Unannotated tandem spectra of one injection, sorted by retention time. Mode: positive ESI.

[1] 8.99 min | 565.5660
mass/charge:
153.1660,281.3024,282.2831,283.2861,284.2656,284.2906,299.2831,299.3134,300.3163,309.3387,309.3633,310.3082,311.3092,327.3393,459.2216,549.4279,563.4667,565.5614
abundance:
14,22,89,9,10,12,10,25,12,17,12,66,33,11,9,11,11,100

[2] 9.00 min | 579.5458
mass/charge:
196.0693,213.1812,282.2775,308.2985,310.3124,311.3130,324.2848,325.3250,431.3509,434.8424,511.1529,522.1166,535.5377,558.5018,561.4666,563.5463,576.3618,577.4360
abundance:
35,29,44,14,100,9,22,34,34,30,37,11,24,26,11,33,16,23

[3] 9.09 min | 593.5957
mass/charge:
211.0878,215.1345,223.0607,224.0657,282.2881,300.3104,309.3251,310.3083,311.2751,311.3167,319.1209,327.3391,355.1551,403.1743,590.4065,590.6112,591.3491,593.5919
abundance:
8,10,10,7,8,13,18,100,7,13,8,24,9,8,8,6,10,64

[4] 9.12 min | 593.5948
mass/charge:
195.1270,282.2733,310.3095,311.3053,312.3166,313.3053,327.3414,328.3314,329.2769,448.3827,517.3289,545.3618,547.2409,590.3971,591.3871,593.5966
abundance:
4,9,100,20,6,4,14,6,6,4,10,7,4,6,8,85

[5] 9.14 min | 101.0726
mass/charge:
100.0860,100.1122,101.0719
abundance:
1,13,100

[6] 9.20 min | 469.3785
mass/charge:
123.0379,193.1961,277.2122,302.2973,391.2055,451.3474,467.2474,467.3435,469.3763
abundance:
14,17,12,4,9,23,28,12,100

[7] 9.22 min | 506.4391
mass/charge:
82.9840,99.1194,113.1357,127.1528,141.1689,183.2137,265.1872,266.1763,284.2164,341.0966,392.4463,433.2549,445.3690,447.3945,469.3547,504.3609
abundance:
24,25,28,25,57,100,17,22,19,16,17,8,22,36,14,24

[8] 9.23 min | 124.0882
mass/charge:
112.4062,124.0880
abundance:
1,100

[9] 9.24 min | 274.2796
mass/charge:
192.1357,256.2579
abundance:
100,75

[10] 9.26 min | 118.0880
mass/charge:
117.0720,118.0883
abundance:
31,100

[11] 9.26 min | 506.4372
mass/charge:
127.0893,183.2162,208.1194,237.1049,265.1976,270.2276,283.2111,447.1054,447.3905,448.3045,457.9742,469.3773,504.3596
abundance:
22,100,15,18,33,21,20,4,52,15,12,10,15

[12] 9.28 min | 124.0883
mass/charge:
97.0710,124.0880
abundance:
4,100

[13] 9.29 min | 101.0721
mass/charge:
82.9479,101.0724
abundance:
13,100

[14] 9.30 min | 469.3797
mass/charge:
182.0520,467.2690,469.3807
abundance:
22,20,100

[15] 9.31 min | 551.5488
mass/charge:
193.0205,223.0763,281.2897,282.2776,283.1461,296.2904,297.2994,300.3542,310.3071,311.3039,311.3319,315.3253,327.3460,355.0907,403.2823,433.2218,549.4408,551.5433
abundance:
26,41,34,83,23,100,47,22,55,30,24,31,25,30,27,28,28,92

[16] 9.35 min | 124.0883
mass/charge:
105.9519,124.0893
abundance:
3,100

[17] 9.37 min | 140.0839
mass/charge:
122.0751
abundance:
100

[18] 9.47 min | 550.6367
mass/charge:
83.0891,199.0176,241.2356,296.2914,296.3141,298.3468,299.2302,305.1431,310.1271,347.2942,347.3206,479.3225,491.3216,548.3234,548.5677
abundance:
67,52,15,33,49,100,30,82,52,27,31,50,28,59,45

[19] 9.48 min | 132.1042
mass/charge:
86.0948,101.0260
abundance:
100,32

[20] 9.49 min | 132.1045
mass/charge:
86.0934,87.1002,100.0136,117.1124,132.1049
abundance:
49,17,17,5,100

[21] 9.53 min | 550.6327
mass/charge:
195.1017,209.0040,239.2422,254.2493,295.2697,296.2899,296.3404,298.2669,307.1097,313.1228,431.2975,508.4745,547.3480,547.4827,548.5658,550.6254
abundance:
9,11,6,14,9,3,13,13,14,6,7,6,9,7,9,100

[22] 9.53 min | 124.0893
mass/charge:
123.0954,123.9662,124.0880,124.1885
abundance:
10,6,100,1

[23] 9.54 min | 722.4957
mass/charge:
315.0692,383.1386,384.1448,439.1966,440.2153,495.2632,551.2679,551.3328,552.4009,607.3809,607.4066,608.3986,663.4621,664.3971,664.4586,665.4756,685.4401,719.4655
abundance:
13,22,17,73,23,66,14,76,12,34,28,25,100,22,70,18,31,16

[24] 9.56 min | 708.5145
mass/charge:
251.0588,328.0875,341.1726,363.1789,383.1427,439.2070,440.2118,495.2657,496.2665,551.3402,552.3105,552.3447,607.4003,608.3981,663.4540,664.4490,665.4631,708.5096
abundance:
16,14,10,12,31,68,11,86,14,44,21,20,38,23,87,46,16,100

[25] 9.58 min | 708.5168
mass/charge:
251.0410,327.0749,383.1390,384.1360,439.2038,440.2149,495.2695,496.2723,551.3268,552.3284,553.3317,607.4041,608.3876,663.4667,664.4681,665.4644,705.5645,708.5209
abundance:
18,29,77,12,54,23,100,26,40,27,15,73,34,80,39,14,11,76

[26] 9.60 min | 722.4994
mass/charge:
206.1231,327.0825,328.0657,383.1422,439.1964,440.2115,495.2671,496.2672,551.3309,552.3248,552.4198,607.3904,608.3868,663.4581,664.4525,664.5211,665.4633,685.4364
abundance:
7,9,6,11,32,18,57,9,28,15,8,34,25,100,20,13,9,48

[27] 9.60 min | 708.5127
mass/charge:
327.0780,329.0748,361.0347,383.1357,393.2606,439.1992,440.2072,495.2602,496.2707,497.2780,551.3299,552.3365,607.3978,608.3992,663.4625,664.4421,664.4827,665.4681
abundance:
45,11,16,20,10,78,10,51,37,11,100,21,98,43,71,10,12,13

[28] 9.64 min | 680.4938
mass/charge:
383.1348,384.1167,384.1556,439.2004,440.2134,495.2643,496.2848,497.2643,551.2595,551.3209,552.3475,607.3771,607.4387,663.4509,664.4547,665.4741,666.4575,678.4747
abundance:
50,18,31,38,16,73,32,15,25,100,23,32,18,80,36,29,19,16

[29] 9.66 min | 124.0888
mass/charge:
105.9569,124.0894
abundance:
5,100

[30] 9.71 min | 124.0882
mass/charge:
84.0448,107.0613,124.0851
abundance:
2,6,100

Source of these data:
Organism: Homo sapiens
Mass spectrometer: maXis
Study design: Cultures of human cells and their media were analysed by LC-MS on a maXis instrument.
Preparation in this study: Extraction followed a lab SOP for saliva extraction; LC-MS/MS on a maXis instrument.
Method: maXis
Material: cell culture
Dataset: Human cell cultures
Tags: cell cultures, media
